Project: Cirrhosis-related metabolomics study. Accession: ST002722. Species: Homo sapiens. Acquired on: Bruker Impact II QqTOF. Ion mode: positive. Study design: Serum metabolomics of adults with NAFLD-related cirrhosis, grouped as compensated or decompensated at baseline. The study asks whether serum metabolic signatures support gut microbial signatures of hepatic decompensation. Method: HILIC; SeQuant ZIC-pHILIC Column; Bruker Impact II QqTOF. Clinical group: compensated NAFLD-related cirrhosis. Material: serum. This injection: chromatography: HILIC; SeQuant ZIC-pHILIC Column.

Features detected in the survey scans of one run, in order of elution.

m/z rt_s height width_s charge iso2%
86.101 660 4.6e2 6 - -
201.067 661 7.2e2 27 - -
291.126 662 1.2e3 16 - -
221.093 662 8.1e2 12 - -
203.083 663 1.1e3 19 - -
143.024 664 7.2e2 10 - -
125.075 664 6.1e2 6 - -
157.023 664 1.7e3 27 - -
276.151 664 5.3e2 12 - -
159.002 665 1.4e3 13 - -
116.991 665 7.8e2 27 - -
177.013 665 7.7e2 13 - -
288.082 665 7.1e2 5 - -
367.159 665 5.6e2 16 - -
175.034 665 1.2e3 27 - -
98.980 668 2.6e3 32 - -
140.007 668 6.4e2 23 - -
262.045 668 9.4e2 10 - -
252.113 668 6.4e2 9 - -
944.369 669 1.6e3 9 - -
125.075 670 6.7e2 4 - -
472.693 670 1.6e3 12 2 -
961.398 670 1.1e3 7 1 -
966.340 670 6.6e2 10 - -
132.082 670 5.3e2 6 - -
217.045 672 8.1e2 33 - -
221.094 672 5.9e2 14 - -
119.094 672 6.8e2 7 - -
143.060 673 4.0e2 8 - -
161.071 674 7.9e2 22 - -
180.092 677 6.9e2 6 - -
169.066 677 5.1e2 3 - -
161.072 678 6.1e2 3 - -
328.147 678 5.6e2 12 - -
158.018 678 4.5e2 5 - -
132.081 679 7.7e2 4 - -
120.070 680 6.5e2 16 - -
119.094 681 6.5e2 6 - -
357.016 681 6.3e2 8 - -
220.087 681 6.1e2 9 - -
355.019 682 1.1e3 8 - -
344.142 682 7.8e2 14 - -
349.025 684 1.5e3 8 - -
234.104 684 4.6e2 8 - -
212.101 686 7.3e2 22 - -
143.061 687 4.1e2 7 - -
733.340 688 8.5e2 17 - -
203.083 691 6.3e2 12 - -
228.203 692 5.7e2 5 - -
201.990 694 5.3e2 5 - -
119.094 695 6.0e2 15 - -
294.161 696 6.3e2 10 - -
111.060 697 6.1e2 9 - -
304.170 699 5.8e2 8 - -
160.082 699 5.7e2 12 - -
201.068 699 5.5e2 6 - -
86.101 699 5.4e2 7 - -
143.061 702 4.6e2 3 - -
247.216 703 4.0e2 5 - -
132.107 704 8.2e2 31 - -
276.161 704 8.6e2 10 - -
733.833 704 7.3e2 6 - -
116.991 704 5.9e2 6 - -
177.013 706 4.3e2 8 - -
733.342 708 8.8e2 82 - -
148.065 709 6.6e2 9 - -
114.071 709 2.1e3 110 - -
141.045 711 6.2e2 11 - -
228.202 711 4.4e2 10 - -
311.208 712 7.2e2 6 - -
718.290 713 6.1e2 10 - -
311.206 713 4.7e2 5 - -
212.101 717 4.7e2 20 - -
201.067 721 4.6e2 7 - -
263.020 724 1.6e3 14 - -
151.989 724 7.4e2 10 - -
203.083 727 5.3e2 5 - -
132.108 728 5.9e2 8 - -
175.035 729 4.9e2 5 - -
264.223 730 6.1e2 9 - -
311.208 732 5.6e2 14 - -
203.083 733 4.7e2 8 - -
298.059 734 1.7e3 14 - -
733.841 735 5.1e2 6 - -
175.033 737 8.2e2 10 - -
315.239 737 4.8e2 7 - -
212.102 737 5.6e2 8 - -
311.153 738 4.6e2 5 - -
228.202 744 5.5e2 9 - -
159.003 744 4.4e2 6 - -
81.035 748 4.4e2 6 - -
311.153 749 6.1e2 7 - -
141.045 752 6.4e2 9 - -
175.033 753 6.5e2 6 - -
119.094 755 4.8e2 21 - -
171.102 756 1.7e3 44 - -
157.086 756 2.3e3 42 - -
178.065 757 2.4e3 27 - -
83.026 757 1.1e3 31 - -
200.047 759 7.3e2 13 - -
126.108 759 5.7e2 5 - -
111.060 759 2.4e3 99 - -
132.107 760 5.7e2 27 - -
309.136 762 2.0e3 19 - -
316.242 765 9.1e2 15 - -
313.222 765 6.6e2 12 - -
482.977 765 5.0e2 10 - -
248.028 767 2.0e3 10 - -
311.207 767 1.9e3 15 - -
135.029 767 1.7e3 8 - -
593.012 767 1.6e3 10 - -
137.988 767 1.6e3 17 - -
823.003 767 1.5e3 9 - -
231.001 767 1.3e3 10 - -
708.008 767 1.2e3 10 - -
295.177 767 1.2e3 14 - -
212.103 767 5.2e2 18 - -
329.217 770 5.0e2 13 - -
712.958 770 4.5e2 12 - -
126.060 770 4.1e2 12 - -
148.066 773 5.2e2 21 - -
102.132 773 4.6e2 17 - -
121.077 773 4.3e2 12 - -
120.961 774 4.9e2 12 - -
228.203 775 6.3e2 37 - -
212.100 775 6.3e2 5 - -
122.076 775 5.3e2 6 - -
128.076 775 4.0e2 5 - -
116.076 776 8.3e2 15 - -
147.082 777 1.9e3 6 - -
130.055 777 1.5e3 6 - -
280.147 777 5.6e2 14 - -
733.347 784 4.7e2 7 2 -
86.100 784 4.7e2 4 - -
157.086 785 2.1e3 68 - -
125.076 785 1.1e3 69 - -
108.060 786 1.1e3 34 - -
159.056 786 6.7e2 29 - -
122.076 786 4.8e2 3 - -
126.108 788 4.4e2 3 - -
241.038 789 5.8e2 8 - -
132.107 792 6.7e2 17 - -
733.837 797 4.8e2 7 - -
241.036 797 4.2e2 3 - -
147.082 798 8.2e2 6 - -
116.075 798 5.9e2 7 - -
175.034 800 5.7e2 18 - -
733.844 802 4.9e2 4 - -
179.135 805 5.3e2 10 - -
357.256 805 4.3e2 5 - -
733.336 808 4.7e2 6 - -
175.033 809 5.1e2 7 - -
141.045 811 5.2e2 19 - -
81.035 812 5.3e2 6 - -
264.224 814 5.9e2 9 - -
247.215 814 4.0e2 4 - -
125.076 815 6.6e2 23 - -
733.845 816 5.5e2 4 - -
200.047 816 9.3e2 32 - -
159.002 816 5.4e2 5 - -
116.075 817 5.5e2 11 - -
175.034 821 5.0e2 11 - -
228.202 822 4.3e2 5 - -
116.075 823 6.9e2 14 - -
81.035 823 5.5e2 15 - -
264.224 825 4.6e2 5 - -
102.133 825 4.4e2 5 - -
131.122 826 5.3e2 3 - -
132.108 828 5.7e2 23 - -
733.840 830 6.8e2 12 - -
132.107 835 5.5e2 6 - -
200.047 835 7.9e2 39 - -
159.003 836 6.7e2 9 - -
125.076 838 7.5e2 20 - -
311.207 839 6.1e2 22 - -
102.132 840 6.5e2 8 - -
130.114 840 1.0e3 28 - -
733.343 840 6.3e2 6 - -
247.217 841 4.7e2 8 - -
116.075 842 5.7e2 7 - -
246.213 844 2.6e3 224 - -
733.843 848 4.2e2 4 - -
311.208 850 5.3e2 9 - -
264.223 850 6.1e2 15 - -
132.107 851 7.2e2 13 - -
81.035 851 5.9e2 15 - -
733.338 851 7.0e2 37 - -
116.076 851 5.3e2 3 - -
159.055 852 4.9e2 6 - -
108.061 852 6.4e2 2 - -
228.203 855 4.3e2 4 - -
108.060 859 5.3e2 4 - -
311.208 862 7.0e2 13 - -
264.224 867 4.2e2 6 - -
200.047 869 6.1e2 9 - -
204.159 874 1.0e3 18 - -
143.060 874 5.1e2 3 - -
119.095 874 4.9e2 10 - -
81.035 876 5.4e2 22 - -
315.238 876 5.3e2 13 - -
159.002 876 4.8e2 12 - -
102.132 877 5.5e2 3 - -
204.158 877 6.8e2 4 - -
264.225 877 4.6e2 7 - -
130.091 877 6.6e2 2 - -
311.209 880 5.3e2 6 - -
228.202 882 5.5e2 6 - -
130.091 882 7.9e2 14 - -
388.236 885 1.0e3 8 - -
264.224 885 6.5e2 4 - -
200.048 886 5.0e2 4 - -
125.076 886 5.1e2 22 - -
733.342 888 6.2e2 6 - -
159.056 889 5.6e2 12 - -
102.132 890 5.5e2 5 - -
388.238 891 9.6e2 21 - -
315.239 891 6.2e2 11 - -
116.076 892 9.0e2 21 - -
175.034 892 6.1e2 9 - -
200.048 893 4.6e2 4 - -
132.108 893 6.2e2 7 - -
130.114 894 6.4e2 14 - -
733.837 894 4.3e2 3 - -
81.035 896 6.9e2 7 - -
311.206 896 6.1e2 11 - -
125.076 897 6.3e2 7 - -
733.341 897 5.4e2 5 - -
116.991 897 4.1e2 6 - -
159.002 899 5.5e2 4 - -
130.092 900 6.3e2 4 - -
175.034 901 6.7e2 3 - -
315.238 901 5.8e2 9 - -
132.108 904 5.2e2 9 - -
81.036 904 6.4e2 1 - -
733.344 904 7.2e2 23 - -
143.059 905 6.7e2 5 - -
119.095 905 4.7e2 6 - -
264.224 905 7.4e2 16 - -
311.208 907 8.0e2 10 - -
175.033 908 6.6e2 9 - -
116.076 908 5.7e2 7 - -
173.992 909 6.8e2 5 - -
102.132 909 4.1e2 9 - -
114.071 911 2.2e3 7 - -
183.118 914 5.6e2 5 - -
119.094 916 6.4e2 7 - -
132.107 916 6.2e2 5 - -
159.056 917 7.3e2 12 - -
81.035 917 5.5e2 3 - -
130.091 920 2.1e3 12 - -
183.117 920 7.6e2 7 - -
315.240 922 6.9e2 19 - -
73.069 923 7.0e2 7 - -
191.145 924 8.7e2 15 - -
175.034 926 8.2e2 14 - -
125.076 928 5.1e2 4 - -
247.215 928 3.9e2 4 - -
264.223 928 5.7e2 3 - -
487.223 928 5.7e2 2 - -
126.060 930 3.9e2 3 - -
72.085 933 4.1e2 5 - -
173.991 933 4.0e2 4 - -
733.348 933 5.1e2 2 - -
111.060 935 4.1e2 3 - -
175.033 939 5.1e2 10 - -
331.155 942 1.1e3 17 - -
133.103 944 4.5e2 4 - -
315.239 946 6.6e2 10 - -
173.990 946 6.3e2 6 - -
132.107 946 5.2e2 4 - -
310.176 948 8.6e2 26 - -
119.094 949 5.8e2 3 - -
311.207 950 6.8e2 50 - -
132.108 954 4.6e2 5 - -
315.240 954 6.9e2 5 - -
264.223 955 6.9e2 15 - -
189.141 964 1.1e3 11 - -
85.088 966 6.4e2 15 - -
493.254 966 4.2e2 10 - -
149.123 968 1.5e3 15 - -
132.096 968 7.1e2 20 - -
358.209 968 1.1e3 18 - -
623.384 968 7.5e2 17 - -
110.076 972 5.1e2 10 - -
477.279 973 7.6e2 20 - -
101.112 973 1.3e3 15 - -
102.096 973 7.9e2 19 - -
645.364 973 4.4e2 9 - -
315.207 976 1.0e3 18 - -
102.059 976 7.3e2 10 - -
175.033 978 4.5e2 6 - -
315.238 978 4.8e2 11 - -
212.101 980 6.9e2 26 - -
191.083 980 5.3e2 17 - -
172.995 981 3.5e2 5 - -
110.076 982 4.9e2 6 - -
337.183 983 9.5e2 31 - -
155.980 985 1.1e3 41 - -
119.094 985 8.3e2 7 - -
173.991 985 6.4e2 38 - -
279.209 986 1.9e3 14 - -
550.913 988 6.0e2 12 - -
311.211 988 4.6e2 5 - -
175.033 990 5.5e2 18 - -
135.107 992 7.8e2 16 - -
177.067 992 6.7e2 25 - -
132.107 995 4.9e2 9 - -
119.094 1000 4.8e2 7 - -
116.094 1002 8.5e2 7 - -
311.207 1002 5.8e2 29 - -
274.193 1002 5.7e2 18 - -
125.077 1006 4.6e2 8 - -
277.020 1008 4.8e2 4 - -
102.132 1008 5.3e2 5 - -
140.074 1010 4.1e2 6 - -
550.917 1013 4.9e2 9 - -
175.034 1014 6.1e2 7 - -
157.023 1015 8.2e2 9 - -
177.067 1018 7.2e2 20 - -
371.222 1018 8.3e2 5 - -
349.237 1018 5.4e2 3 - -
292.205 1020 1.7e3 8 - -
82.030 1020 9.7e2 13 - -
240.974 1023 1.8e3 14 - -
140.074 1023 1.8e3 10 - -
130.103 1023 8.6e2 13 - -
180.983 1026 4.6e2 17 - -
740.003 1028 1.9e3 9 - -
822.012 1028 1.8e3 12 2 -
781.005 1028 1.7e3 12 - -
179.096 1028 1.5e3 18 - -
904.011 1028 1.4e3 12 - -
979.010 1028 1.3e3 15 - -
863.009 1028 1.2e3 18 - -
665.510 1028 9.5e2 48 - -
344.989 1028 5.6e2 12 - -
383.098 1032 2.4e3 23 - -
547.103 1032 1.7e3 15 - -
829.518 1032 1.6e3 51 - -
301.093 1032 1.5e3 18 - -
747.514 1032 1.3e3 54 - -
629.107 1032 1.2e3 15 - -
465.100 1032 1.2e3 21 - -
736.070 1032 6.3e2 12 - -
624.007 1035 1.4e3 57 - -
815.004 1035 1.4e3 33 1 -
911.521 1035 1.3e3 18 - -
590.514 1035 8.0e2 42 2 -
952.022 1038 1.9e3 51 - -
888.356 1038 9.7e2 42 - -
682.032 1038 7.6e2 12 - -
755.523 1038 7.4e2 42 - -
228.990 1038 6.8e2 54 - -
708.005 1038 6.7e2 39 - -
921.031 1041 8.4e2 39 - -
789.017 1041 8.3e2 39 - -
913.017 1041 6.6e2 42 - -
611.036 1041 5.7e2 33 - -
806.355 1041 4.0e2 18 - -
796.024 1044 2.3e3 45 - -
796.527 1044 9.6e2 39 - -
788.362 1044 8.1e2 33 - -
811.025 1044 7.9e2 19 3 -
839.029 1044 7.4e2 33 - -
816.360 1044 6.1e2 12 - -
998.035 1044 5.2e2 36 - -
549.011 1044 5.2e2 36 - -
678.909 1044 4.2e2 22 - -
952.369 1047 2.3e3 33 3 -
893.029 1047 2.2e3 39 1 -
870.366 1047 2.2e3 30 3 -
104.984 1047 2.2e3 48 - -
1002.369 1047 1.5e3 33 3 -
838.359 1047 1.3e3 36 - -
865.696 1047 1.3e3 42 3 -
269.129 1047 1.2e3 33 - -
503.004 1047 1.2e3 57 - -
639.527 1047 1.0e3 36 - -
816.027 1047 1.0e3 27 - -
970.362 1047 8.4e2 39 3 -
915.694 1047 8.2e2 36 - -
269.211 1047 7.9e2 33 - -
861.021 1047 6.4e2 42 - -
833.695 1047 5.2e2 36 3 -
556.018 1050 2.5e3 36 - -
631.516 1050 2.3e3 45 - -
975.035 1050 1.9e3 33 1 -
947.699 1050 1.8e3 33 3 -
205.012 1050 1.6e3 39 - -
815.696 1050 1.5e3 33 - -
843.366 1050 1.5e3 22 - -
925.702 1050 1.2e3 36 - -
952.522 1050 1.1e3 48 2 -
997.695 1050 9.1e2 36 - -
447.027 1050 8.7e2 30 - -
557.007 1050 7.7e2 45 - -
761.364 1050 7.2e2 25 - -
556.520 1050 6.9e2 36 - -
543.991 1050 6.1e2 39 - -
679.212 1050 6.0e2 30 - -
